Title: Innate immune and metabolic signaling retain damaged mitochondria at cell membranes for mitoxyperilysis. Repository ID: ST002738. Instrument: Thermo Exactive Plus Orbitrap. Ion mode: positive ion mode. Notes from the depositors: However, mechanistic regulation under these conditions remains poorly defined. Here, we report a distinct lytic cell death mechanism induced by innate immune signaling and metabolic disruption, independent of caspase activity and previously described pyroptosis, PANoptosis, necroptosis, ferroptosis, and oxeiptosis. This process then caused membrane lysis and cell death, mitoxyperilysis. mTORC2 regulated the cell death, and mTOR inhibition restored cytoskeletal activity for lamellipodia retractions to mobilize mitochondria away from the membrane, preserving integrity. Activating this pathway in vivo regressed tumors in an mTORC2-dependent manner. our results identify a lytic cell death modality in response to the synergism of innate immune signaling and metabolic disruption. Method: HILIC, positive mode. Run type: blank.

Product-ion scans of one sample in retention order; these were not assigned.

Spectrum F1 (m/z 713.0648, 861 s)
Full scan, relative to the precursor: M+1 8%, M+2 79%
mass/charge | intensity
71.037 | 15
73.034 | 4
88.064 | 11
90.061 | 3
177.043 | 90
179.041 | 100
181.038 | 24
283.049 | 8
285.047 | 18
287.044 | 11
338.049 | 9
340.046 | 6

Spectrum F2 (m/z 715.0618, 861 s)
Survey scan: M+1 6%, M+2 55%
mass/charge | intensity
71.037 | 13
73.034 | 6
88.064 | 5
90.061 | 5
177.043 | 56
179.041 | 100
181.038 | 34
183.035 | 3
283.050 | 3
285.046 | 16
287.043 | 11
338.050 | 3
340.047 | 5

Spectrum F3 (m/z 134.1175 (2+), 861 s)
mass/charge | intensity
64.927 | 3
86.096 | 69
92.900 | 31
92.904 | 26
106.032 | 3
110.911 | 6
110.914 | 8
116.107 | 3
116.972 | 10
117.115 | 2
123.964 | 2
134.118 | 100
151.937 | 4
151.941 | 7

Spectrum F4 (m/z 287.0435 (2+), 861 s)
mass/charge | intensity
57.070 | 59
87.906 | 47
112.845 | 52
113.060 | 100
126.832 | 51
154.068 | 54
171.781 | 52
199.148 | 66
200.595 | 49
201.555 | 51
229.968 | 59
232.169 | 57
269.335 | 51
272.732 | 52

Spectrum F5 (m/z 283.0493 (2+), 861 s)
mass/charge | intensity
69.070 | 19
71.037 | 14
74.931 | 19
81.070 | 20
83.085 | 16
91.621 | 100
95.085 | 28
107.086 | 13
109.101 | 16
121.101 | 24
198.973 | 14
219.912 | 12
231.309 | 15
298.389 | 13

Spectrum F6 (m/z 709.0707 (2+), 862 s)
mass/charge | intensity
71.037 | 7
88.064 | 3
177.043 | 100
179.041 | 31
283.049 | 11
285.046 | 10
336.053 | 2

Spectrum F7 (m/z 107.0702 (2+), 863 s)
mass/charge | intensity
53.184 | 3
63.044 | 4
65.381 | 3
68.476 | 3
79.054 | 3
83.251 | 3
83.733 | 3
84.962 | 3
89.060 | 100
91.054 | 4
114.394 | 3

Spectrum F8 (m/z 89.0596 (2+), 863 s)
mass/charge | intensity
58.029 | 3
69.318 | 2
70.865 | 2
72.044 | 3
72.937 | 12
74.998 | 4
75.496 | 3
77.999 | 5
86.505 | 3
87.004 | 34
89.060 | 100
90.948 | 11
91.622 | 4
108.958 | 6

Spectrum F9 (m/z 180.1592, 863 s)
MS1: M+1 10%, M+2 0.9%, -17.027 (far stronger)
mass/charge | intensity
57.070 | 54
59.013 | 43
83.976 | 45
88.885 | 37
89.060 | 100
104.972 | 49
112.144 | 44
175.184 | 50

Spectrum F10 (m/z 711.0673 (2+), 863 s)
mass/charge | intensity
52.087 | 3
71.037 | 15
73.034 | 3
88.064 | 11
177.044 | 100
179.041 | 68
181.038 | 8
283.049 | 9
285.047 | 14
287.043 | 3
338.049 | 5

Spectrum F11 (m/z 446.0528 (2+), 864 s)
mass/charge | intensity
52.087 | 3
71.037 | 41
73.034 | 15
88.064 | 10
90.061 | 3
136.934 | 2
177.044 | 80
179.041 | 100
181.037 | 16
225.213 | 2
311.591 | 3
317.798 | 2
360.677 | 2
375.532 | 2

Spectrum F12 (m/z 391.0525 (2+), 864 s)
mass/charge | intensity
57.070 | 8
71.037 | 4
71.086 | 13
149.023 | 100
167.034 | 4
177.044 | 10
179.041 | 9
184.381 | 2
358.553 | 2
376.006 | 2
386.439 | 2
407.940 | 2

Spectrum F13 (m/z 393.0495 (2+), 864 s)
mass/charge | intensity
71.037 | 28
74.948 | 18
80.461 | 14
128.031 | 14
150.027 | 16
153.680 | 14
177.044 | 36
179.041 | 100
184.255 | 17
185.758 | 15
229.814 | 16
252.724 | 18
265.383 | 20
312.466 | 18

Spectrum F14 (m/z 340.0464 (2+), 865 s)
mass/charge | intensity
50.311 | 14
71.037 | 100
73.034 | 54
97.102 | 16
183.717 | 14
203.903 | 15
231.438 | 17
242.974 | 15
246.705 | 16
265.910 | 14
305.108 | 15
307.920 | 15
330.508 | 16
347.990 | 17

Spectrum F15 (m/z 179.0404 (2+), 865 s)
mass/charge | intensity
59.049 | 4
96.896 | 18
107.605 | 3
114.907 | 5
118.967 | 6
119.086 | 7
121.101 | 4
133.101 | 6
137.923 | 67
155.934 | 100
161.096 | 5
164.040 | 5
173.944 | 13
191.415 | 4

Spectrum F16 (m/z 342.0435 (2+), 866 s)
mass/charge | intensity
71.037 | 55
73.034 | 76
76.976 | 41
91.623 | 100
110.649 | 42
119.273 | 43
126.282 | 41
127.375 | 44
135.042 | 49
143.503 | 40
211.674 | 41
228.872 | 41
261.319 | 42
290.321 | 48

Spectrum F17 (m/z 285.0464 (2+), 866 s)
mass/charge | intensity
57.070 | 29
67.054 | 18
69.070 | 62
81.070 | 25
83.086 | 66
85.101 | 30
95.086 | 100
107.086 | 22
109.101 | 60
121.101 | 18
123.117 | 28
147.117 | 27
225.221 | 33
280.356 | 18

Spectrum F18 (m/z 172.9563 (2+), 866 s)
mass/charge | intensity
59.049 | 2
90.903 | 39
91.623 | 3
108.914 | 9
126.924 | 2
131.930 | 61
149.940 | 100
167.951 | 6

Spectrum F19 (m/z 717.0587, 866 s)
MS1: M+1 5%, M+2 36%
mass/charge | intensity
71.037 | 13
73.034 | 10
88.064 | 3
90.061 | 2
177.044 | 44
179.041 | 100
181.038 | 64
183.035 | 7
285.047 | 9
287.044 | 14
289.041 | 7
340.046 | 2
342.044 | 5

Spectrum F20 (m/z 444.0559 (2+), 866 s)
mass/charge | intensity
52.087 | 3
71.037 | 32
73.034 | 7
88.064 | 15
177.044 | 100
179.041 | 55

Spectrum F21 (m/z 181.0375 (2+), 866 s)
mass/charge | intensity
98.975 | 15
107.086 | 18
116.972 | 100
121.065 | 11
121.101 | 66
123.080 | 40
135.081 | 14
135.117 | 11
139.076 | 11
139.112 | 10
139.988 | 17
157.931 | 13
163.112 | 15
174.973 | 55

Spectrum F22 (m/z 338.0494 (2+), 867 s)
mass/charge | intensity
50.382 | 12
58.065 | 15
71.037 | 100
73.034 | 27
110.975 | 15
118.205 | 13
155.526 | 14
174.801 | 16
177.045 | 13
179.041 | 21
182.081 | 20
208.696 | 15
232.707 | 12
286.315 | 14

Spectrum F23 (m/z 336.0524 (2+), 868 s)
mass/charge | intensity
67.656 | 25
71.037 | 100
80.948 | 27
91.622 | 26
92.817 | 28
112.334 | 23
113.519 | 22
115.319 | 27
118.195 | 23
119.406 | 24
176.000 | 30
223.798 | 22
225.194 | 25
232.646 | 26

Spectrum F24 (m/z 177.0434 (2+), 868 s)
mass/charge | intensity
59.049 | 5
94.899 | 7
94.901 | 8
112.910 | 6
116.972 | 8
118.967 | 8
131.086 | 2
135.926 | 58
149.024 | 2
153.937 | 100
159.117 | 2
171.947 | 11

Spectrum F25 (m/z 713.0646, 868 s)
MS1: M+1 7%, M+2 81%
mass/charge | intensity
71.037 | 16
73.034 | 6
88.064 | 9
177.044 | 83
179.041 | 100
181.038 | 24
283.050 | 6
285.047 | 19
287.044 | 12
338.050 | 6
340.047 | 6

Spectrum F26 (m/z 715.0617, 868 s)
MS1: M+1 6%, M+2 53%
mass/charge | intensity
71.037 | 16
73.034 | 5
88.064 | 5
90.061 | 2
177.044 | 55
179.041 | 100
181.038 | 39
283.050 | 2
285.046 | 14
287.044 | 12
289.041 | 2
338.049 | 2
340.047 | 5

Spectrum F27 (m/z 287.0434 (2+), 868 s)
mass/charge | intensity
65.714 | 21
71.037 | 21
91.623 | 50
95.086 | 20
98.627 | 22
103.799 | 22
113.060 | 100
126.528 | 25
129.018 | 40
157.101 | 33
171.117 | 30
209.548 | 22
217.631 | 26
247.755 | 24

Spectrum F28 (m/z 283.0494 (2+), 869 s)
mass/charge | intensity
69.070 | 42
81.070 | 46
83.086 | 36
89.060 | 30
95.086 | 100
109.101 | 43
111.080 | 31
121.101 | 30
135.117 | 29
137.133 | 31
230.108 | 28
247.716 | 29
265.195 | 31
296.613 | 28

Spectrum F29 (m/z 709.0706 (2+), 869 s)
mass/charge | intensity
71.037 | 12
88.064 | 6
177.044 | 100
179.041 | 28
283.049 | 13
285.047 | 9
336.053 | 5

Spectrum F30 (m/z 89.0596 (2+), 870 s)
mass/charge | intensity
70.088 | 3
72.044 | 11
72.937 | 16
74.367 | 2
74.998 | 16
83.325 | 3
86.506 | 5
87.004 | 52
89.060 | 100
90.948 | 19
91.623 | 4
96.009 | 5
104.774 | 3
108.958 | 6

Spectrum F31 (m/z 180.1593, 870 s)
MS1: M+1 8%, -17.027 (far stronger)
mass/charge | intensity
65.028 | 38
89.060 | 100
100.047 | 45
107.071 | 43
143.061 | 46

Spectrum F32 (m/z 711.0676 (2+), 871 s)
mass/charge | intensity
71.037 | 13
73.034 | 2
88.064 | 7
105.090 | 2
177.044 | 100
179.041 | 66
181.038 | 7
283.050 | 10
285.047 | 12
287.044 | 4
338.049 | 6

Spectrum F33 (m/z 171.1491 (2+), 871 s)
mass/charge | intensity
55.055 | 4
72.044 | 51
83.086 | 15
88.908 | 3
89.071 | 79
129.934 | 5
147.945 | 8
171.149 | 100

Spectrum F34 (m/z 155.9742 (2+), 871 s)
mass/charge | intensity
70.958 | 27
72.937 | 8
88.968 | 10
90.948 | 5
91.623 | 2
111.984 | 34
113.964 | 2
114.948 | 3
129.995 | 9
132.958 | 77
150.969 | 100
155.974 | 9
168.980 | 2
173.985 | 8

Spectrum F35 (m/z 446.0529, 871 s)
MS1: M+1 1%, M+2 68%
mass/charge | intensity
71.037 | 36
73.034 | 17
88.064 | 8
177.044 | 63
179.041 | 100
181.038 | 26
189.891 | 2
246.134 | 7
254.937 | 2

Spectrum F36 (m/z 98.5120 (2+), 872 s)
mass/charge | intensity
56.965 | 19
57.045 | 3
57.935 | 13
71.049 | 5
72.937 | 4
77.999 | 7
87.004 | 100
96.009 | 17
108.958 | 4
113.964 | 41
116.986 | 5
131.974 | 23
178.664 | 4
189.350 | 3

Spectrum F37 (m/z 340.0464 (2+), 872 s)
mass/charge | intensity
71.037 | 100
73.034 | 99
86.819 | 21
91.128 | 24
95.676 | 20
111.623 | 21
156.763 | 22
166.542 | 22
169.264 | 24
179.040 | 40
215.341 | 29
238.226 | 31
245.153 | 27
248.203 | 27

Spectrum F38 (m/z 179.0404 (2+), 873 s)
mass/charge | intensity
96.896 | 18
114.907 | 4
118.968 | 4
119.086 | 7
119.575 | 4
120.964 | 4
121.065 | 4
133.101 | 5
137.096 | 4
137.923 | 71
155.933 | 100
161.096 | 7
164.040 | 12
173.944 | 7

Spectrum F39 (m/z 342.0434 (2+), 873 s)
mass/charge | intensity
71.037 | 55
73.034 | 34
75.147 | 28
84.674 | 26
91.622 | 100
98.128 | 28
106.314 | 31
145.276 | 25
145.708 | 29
157.855 | 26
160.880 | 26
171.556 | 27
183.976 | 25
197.718 | 24

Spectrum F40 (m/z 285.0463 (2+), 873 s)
mass/charge | intensity
69.070 | 88
71.037 | 37
71.086 | 32
81.070 | 46
83.085 | 100
95.086 | 89
97.101 | 39
109.101 | 45
111.117 | 33
123.117 | 49
183.117 | 31
197.133 | 37
212.128 | 29
225.221 | 46

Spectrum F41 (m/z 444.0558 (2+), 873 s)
mass/charge | intensity
71.037 | 34
73.034 | 7
88.064 | 10
177.044 | 100
179.041 | 49
371.603 | 3

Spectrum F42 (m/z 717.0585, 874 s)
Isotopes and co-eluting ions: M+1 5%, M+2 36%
mass/charge | intensity
71.037 | 9
73.034 | 6
88.064 | 6
90.061 | 2
177.044 | 29
179.041 | 100
181.038 | 54
183.035 | 3
285.047 | 7
287.043 | 13
289.041 | 8
338.049 | 2
340.046 | 3
557.177 | 2

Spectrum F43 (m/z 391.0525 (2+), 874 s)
mass/charge | intensity
57.070 | 11
71.037 | 8
71.086 | 14
149.023 | 100
167.034 | 3
177.043 | 12
179.041 | 9
208.097 | 2
230.680 | 2
321.528 | 2

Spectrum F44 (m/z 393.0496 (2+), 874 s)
mass/charge | intensity
69.578 | 15
71.037 | 36
86.672 | 17
126.650 | 17
130.559 | 18
132.595 | 17
177.044 | 76
179.041 | 100
181.038 | 25
219.332 | 20
224.181 | 23
261.780 | 19
265.594 | 20
270.509 | 19

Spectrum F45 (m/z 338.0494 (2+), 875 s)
mass/charge | intensity
68.414 | 11
71.037 | 100
84.160 | 11
85.471 | 12
87.173 | 11
95.549 | 15
107.614 | 12
116.083 | 12
135.287 | 14
143.622 | 14
153.353 | 13
182.417 | 13
183.085 | 24
249.975 | 17

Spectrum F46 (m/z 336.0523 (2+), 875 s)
mass/charge | intensity
71.037 | 100
75.909 | 17
78.483 | 16
86.252 | 17
91.621 | 19
99.325 | 17
104.111 | 16
111.060 | 16
138.058 | 16
145.250 | 15
154.756 | 16
177.044 | 20
305.182 | 18
322.230 | 16

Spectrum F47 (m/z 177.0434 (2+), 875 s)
mass/charge | intensity
59.049 | 2
94.899 | 7
94.901 | 7
116.972 | 7
118.967 | 11
135.927 | 62
149.023 | 5
153.937 | 100
159.117 | 2
171.948 | 8

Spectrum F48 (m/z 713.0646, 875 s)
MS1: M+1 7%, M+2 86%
mass/charge | intensity
71.037 | 16
73.034 | 6
88.064 | 9
90.061 | 3
177.044 | 85
179.041 | 100
181.038 | 23
232.043 | 3
283.049 | 7
285.047 | 22
287.044 | 12
336.054 | 2
338.049 | 6
340.046 | 5

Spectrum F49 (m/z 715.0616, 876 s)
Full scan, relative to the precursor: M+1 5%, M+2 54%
mass/charge | intensity
71.037 | 13
73.034 | 7
88.064 | 7
90.061 | 2
177.044 | 58
179.041 | 100
181.038 | 42
285.047 | 14
287.044 | 11
289.041 | 2
338.049 | 6
340.046 | 4

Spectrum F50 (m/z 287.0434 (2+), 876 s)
mass/charge | intensity
69.070 | 23
71.037 | 31
82.173 | 23
113.060 | 100
128.335 | 24
157.101 | 26
160.435 | 27
161.096 | 25
171.518 | 23
185.133 | 31
192.798 | 23
193.501 | 23
223.050 | 24
236.053 | 26

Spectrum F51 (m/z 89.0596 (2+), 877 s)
mass/charge | intensity
71.069 | 4
72.044 | 6
72.937 | 10
74.998 | 12
75.496 | 3
77.999 | 5
86.506 | 3
87.004 | 36
89.060 | 100
90.948 | 11
91.623 | 4
96.009 | 3
96.952 | 2
108.958 | 7

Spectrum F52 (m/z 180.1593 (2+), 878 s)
mass/charge | intensity
55.883 | 80
56.528 | 69
65.895 | 68
66.440 | 67
67.676 | 71
68.432 | 77
69.635 | 82
89.060 | 100
112.312 | 80
116.972 | 97
120.598 | 81
121.329 | 78
132.282 | 74
184.673 | 86

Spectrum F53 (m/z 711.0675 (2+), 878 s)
mass/charge | intensity
71.037 | 15
88.064 | 7
177.044 | 100
179.041 | 66
181.038 | 5
283.049 | 11
285.047 | 15
336.053 | 5
338.049 | 6
340.048 | 3

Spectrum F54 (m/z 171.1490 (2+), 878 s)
mass/charge | intensity
55.055 | 5
72.044 | 50
83.085 | 16
88.908 | 4
89.071 | 82
129.934 | 7
147.945 | 9
171.149 | 100

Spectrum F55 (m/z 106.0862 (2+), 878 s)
mass/charge | intensity
70.065 | 75
88.076 | 100
106.086 | 90

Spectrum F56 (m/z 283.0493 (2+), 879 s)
mass/charge | intensity
55.055 | 58
69.070 | 100
75.513 | 49
81.070 | 74
83.085 | 69
95.085 | 97
97.101 | 78
107.086 | 79
109.101 | 96
115.557 | 49
190.393 | 48
215.141 | 46
244.918 | 47
246.563 | 47

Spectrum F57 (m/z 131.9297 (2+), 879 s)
mass/charge | intensity
62.929 | 4
90.903 | 100
108.914 | 21
121.966 | 4
126.924 | 5
131.930 | 13
149.940 | 21

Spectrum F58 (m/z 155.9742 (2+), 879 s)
mass/charge | intensity
70.958 | 24
72.937 | 8
88.968 | 11
90.948 | 6
111.984 | 37
114.948 | 2
129.995 | 11
132.958 | 77
150.969 | 100
155.974 | 10
168.979 | 2
173.985 | 7

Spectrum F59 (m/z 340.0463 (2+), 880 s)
mass/charge | intensity
61.613 | 13
71.037 | 100
73.034 | 59
96.122 | 13
105.923 | 14
132.808 | 13
137.017 | 14
137.039 | 16
173.121 | 15
185.103 | 15
212.782 | 14
221.483 | 13
255.280 | 16
347.859 | 16

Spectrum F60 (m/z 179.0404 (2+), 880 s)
mass/charge | intensity
95.086 | 7
96.896 | 23
115.324 | 5
117.986 | 4
118.967 | 5
119.086 | 6
120.965 | 5
133.064 | 5
137.096 | 5
137.923 | 76
155.933 | 100
161.096 | 10
164.040 | 10
173.944 | 9

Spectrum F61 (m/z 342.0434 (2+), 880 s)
mass/charge | intensity
51.237 | 25
53.698 | 29
71.037 | 38
73.034 | 60
74.531 | 27
82.898 | 31
83.974 | 30
91.622 | 100
114.282 | 29
124.252 | 31
137.818 | 29
221.543 | 33
282.355 | 35
282.495 | 35

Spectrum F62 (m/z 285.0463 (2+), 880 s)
mass/charge | intensity
57.070 | 68
67.054 | 23
69.070 | 37
74.931 | 24
81.070 | 63
83.086 | 30
95.086 | 100
97.101 | 26
109.101 | 66
119.086 | 21
123.117 | 58
185.132 | 19
225.221 | 37
267.210 | 21

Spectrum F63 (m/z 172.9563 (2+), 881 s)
mass/charge | intensity
90.903 | 40
108.914 | 9
131.930 | 60
149.940 | 100
167.951 | 6

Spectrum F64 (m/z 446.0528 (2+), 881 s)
mass/charge | intensity
71.037 | 28
73.034 | 8
88.064 | 7
90.061 | 2
158.618 | 2
177.043 | 61
179.041 | 100
181.038 | 16
324.351 | 2
359.028 | 2
377.042 | 2

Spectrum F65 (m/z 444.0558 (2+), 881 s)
mass/charge | intensity
52.087 | 3
71.037 | 45
73.034 | 2
88.064 | 22
91.621 | 10
91.624 | 4
177.044 | 100
179.041 | 65

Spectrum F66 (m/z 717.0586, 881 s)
mass/charge | intensity
71.037 | 15
73.034 | 13
88.064 | 3
90.061 | 4
177.044 | 40
179.041 | 100
181.038 | 54
183.035 | 9
285.046 | 4
287.043 | 14
289.041 | 9
340.047 | 3
605.623 | 3
643.476 | 2

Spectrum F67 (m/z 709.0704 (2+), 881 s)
mass/charge | intensity
71.037 | 10
88.064 | 8
177.044 | 100
179.041 | 29
283.049 | 15
285.047 | 5
336.052 | 2
338.050 | 4

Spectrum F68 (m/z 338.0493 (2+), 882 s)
mass/charge | intensity
71.037 | 100
72.352 | 15
72.743 | 13
102.551 | 16
115.681 | 13
154.086 | 22
161.024 | 15
177.043 | 27
183.084 | 25
195.839 | 14
226.661 | 16
231.123 | 16
288.479 | 19
353.284 | 17

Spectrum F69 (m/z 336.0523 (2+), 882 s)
mass/charge | intensity
56.546 | 14
70.531 | 14
71.037 | 100
84.170 | 14
91.621 | 18
91.623 | 16
160.741 | 13
172.253 | 16
177.551 | 16
192.105 | 13
194.800 | 14
225.086 | 14
240.354 | 14
244.270 | 14

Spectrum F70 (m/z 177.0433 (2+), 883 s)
mass/charge | intensity
94.899 | 9
94.901 | 5
112.910 | 5
116.972 | 6
118.968 | 7
135.926 | 52
149.023 | 3
153.937 | 100
171.947 | 11

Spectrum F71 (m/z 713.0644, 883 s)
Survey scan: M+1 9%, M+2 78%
mass/charge | intensity
71.037 | 14
73.034 | 5
88.064 | 8
90.061 | 4
177.044 | 89
179.041 | 100
181.038 | 22
283.049 | 6
285.047 | 15
287.044 | 13
338.051 | 5
340.047 | 6

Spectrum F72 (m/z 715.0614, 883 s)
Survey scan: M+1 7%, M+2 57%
mass/charge | intensity
71.037 | 12
73.034 | 5
88.064 | 6
177.043 | 60
179.041 | 100
181.038 | 34
283.050 | 3
285.047 | 10
287.044 | 12
289.040 | 4
340.046 | 5

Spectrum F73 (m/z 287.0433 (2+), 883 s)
mass/charge | intensity
69.070 | 22
91.623 | 100
97.741 | 17
113.060 | 83
129.018 | 30
130.369 | 21
139.003 | 21
162.848 | 18
171.116 | 20
192.525 | 19
235.626 | 25
236.128 | 20
264.101 | 22
267.416 | 20

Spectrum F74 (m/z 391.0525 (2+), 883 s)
mass/charge | intensity
57.070 | 9
71.037 | 4
71.086 | 11
149.023 | 100
167.034 | 3
177.044 | 13
179.041 | 4
213.134 | 3
246.164 | 2
282.930 | 2
346.921 | 3
352.420 | 2
357.571 | 2
413.837 | 3

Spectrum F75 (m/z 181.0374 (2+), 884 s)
mass/charge | intensity
74.760 | 13
95.085 | 19
107.086 | 23
116.972 | 100
121.101 | 67
123.081 | 68
135.117 | 17
139.923 | 15
139.988 | 19
157.933 | 16
160.336 | 12
163.112 | 16
174.973 | 25
198.869 | 13

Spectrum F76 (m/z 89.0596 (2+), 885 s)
mass/charge | intensity
71.069 | 3
72.044 | 15
72.937 | 18
74.998 | 14
75.496 | 5
86.506 | 4
87.004 | 45
89.060 | 100
90.948 | 15
91.621 | 5
96.009 | 6
99.948 | 4
100.256 | 3
108.958 | 6

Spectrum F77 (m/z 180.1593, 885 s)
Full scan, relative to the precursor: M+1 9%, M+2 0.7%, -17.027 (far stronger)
mass/charge | intensity
55.055 | 51
89.060 | 100
101.118 | 36
102.923 | 35
141.933 | 43

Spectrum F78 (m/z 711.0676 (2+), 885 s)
mass/charge | intensity
71.037 | 12
73.034 | 2
88.063 | 7
177.044 | 100
179.041 | 62
181.038 | 7
283.050 | 9
285.047 | 13
287.044 | 3
336.053 | 5
338.050 | 6
340.047 | 3

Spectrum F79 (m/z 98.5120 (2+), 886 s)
mass/charge | intensity
56.965 | 17
57.935 | 14
70.065 | 4
71.049 | 7
72.937 | 4
77.999 | 17
87.004 | 100
91.621 | 10
96.009 | 7
113.964 | 46
116.986 | 7
131.974 | 23
151.757 | 4
169.487 | 4

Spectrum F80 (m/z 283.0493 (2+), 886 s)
mass/charge | intensity
57.070 | 61
74.931 | 59
81.070 | 93
95.086 | 85
109.101 | 97
125.490 | 53
128.643 | 50
142.188 | 52
167.350 | 51
173.133 | 68
190.962 | 58
198.973 | 100
214.310 | 51
221.018 | 50

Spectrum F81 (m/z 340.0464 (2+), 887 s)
mass/charge | intensity
52.270 | 16
71.037 | 97
71.479 | 16
73.034 | 100
73.121 | 16
91.621 | 29
109.324 | 19
127.229 | 16
131.196 | 17
203.335 | 21
235.840 | 22
265.253 | 19
322.576 | 20
333.851 | 21

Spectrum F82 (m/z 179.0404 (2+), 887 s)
mass/charge | intensity
59.049 | 5
96.896 | 11
97.241 | 4
121.065 | 8
121.101 | 5
133.101 | 6
137.096 | 5
137.923 | 69
151.112 | 4
155.933 | 100
161.096 | 10
164.041 | 5
173.944 | 15
194.997 | 5

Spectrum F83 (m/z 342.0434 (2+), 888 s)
mass/charge | intensity
52.850 | 19
54.316 | 20
54.584 | 19
55.660 | 20
55.702 | 20
57.495 | 27
58.065 | 100
71.037 | 34
73.034 | 96
75.676 | 20
89.858 | 22
91.622 | 47
101.817 | 22
132.831 | 23

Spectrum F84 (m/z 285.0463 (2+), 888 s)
mass/charge | intensity
57.070 | 72
69.070 | 92
81.070 | 91
83.086 | 40
91.622 | 92
95.086 | 89
97.101 | 24
109.101 | 100
123.117 | 21
161.133 | 23
175.149 | 22
225.221 | 41
267.211 | 22
271.439 | 20

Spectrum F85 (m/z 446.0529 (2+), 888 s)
mass/charge | intensity
52.087 | 2
63.718 | 2
71.037 | 26
73.034 | 12
88.064 | 5
101.732 | 2
109.230 | 2
131.095 | 2
136.623 | 3
177.043 | 56
179.041 | 100
181.038 | 17
189.796 | 3
337.464 | 3

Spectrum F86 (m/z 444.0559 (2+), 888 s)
mass/charge | intensity
52.087 | 2
71.037 | 38
73.034 | 3
88.064 | 21
88.403 | 2
90.061 | 4
91.620 | 11
91.624 | 9
124.000 | 2
137.798 | 3
177.044 | 100
179.041 | 62
370.512 | 2
447.139 | 3

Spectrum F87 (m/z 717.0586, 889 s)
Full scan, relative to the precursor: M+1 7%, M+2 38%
mass/charge | intensity
71.037 | 11
73.034 | 6
88.064 | 4
90.061 | 2
177.044 | 39
179.041 | 100
181.038 | 58
183.035 | 7
285.047 | 10
287.044 | 12
289.040 | 4
340.046 | 3
342.046 | 2
477.567 | 2

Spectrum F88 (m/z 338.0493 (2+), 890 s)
mass/charge | intensity
61.942 | 9
71.037 | 100
73.034 | 16
73.259 | 8
74.414 | 8
87.347 | 8
96.113 | 8
102.909 | 9
111.306 | 9
174.029 | 10
182.081 | 17
183.085 | 19
246.429 | 10
354.946 | 10

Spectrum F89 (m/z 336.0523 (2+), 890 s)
mass/charge | intensity
69.770 | 21
71.037 | 100
91.622 | 33
116.745 | 22
120.059 | 23
121.873 | 22
156.761 | 22
158.150 | 21
177.044 | 34
191.870 | 23
207.615 | 27
218.656 | 28
230.276 | 22
346.579 | 27

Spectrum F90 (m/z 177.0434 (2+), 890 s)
mass/charge | intensity
94.899 | 8
94.901 | 8
112.910 | 2
116.972 | 7
118.967 | 10
121.101 | 2
135.926 | 64
149.024 | 2
153.937 | 100
159.080 | 2
159.117 | 2
171.947 | 11

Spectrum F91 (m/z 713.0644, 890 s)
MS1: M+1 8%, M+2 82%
mass/charge | intensity
71.037 | 16
73.034 | 6
88.064 | 7
177.044 | 83
179.041 | 100
181.038 | 19
283.049 | 6
285.046 | 18
287.044 | 9
336.051 | 3
338.049 | 7
340.047 | 5
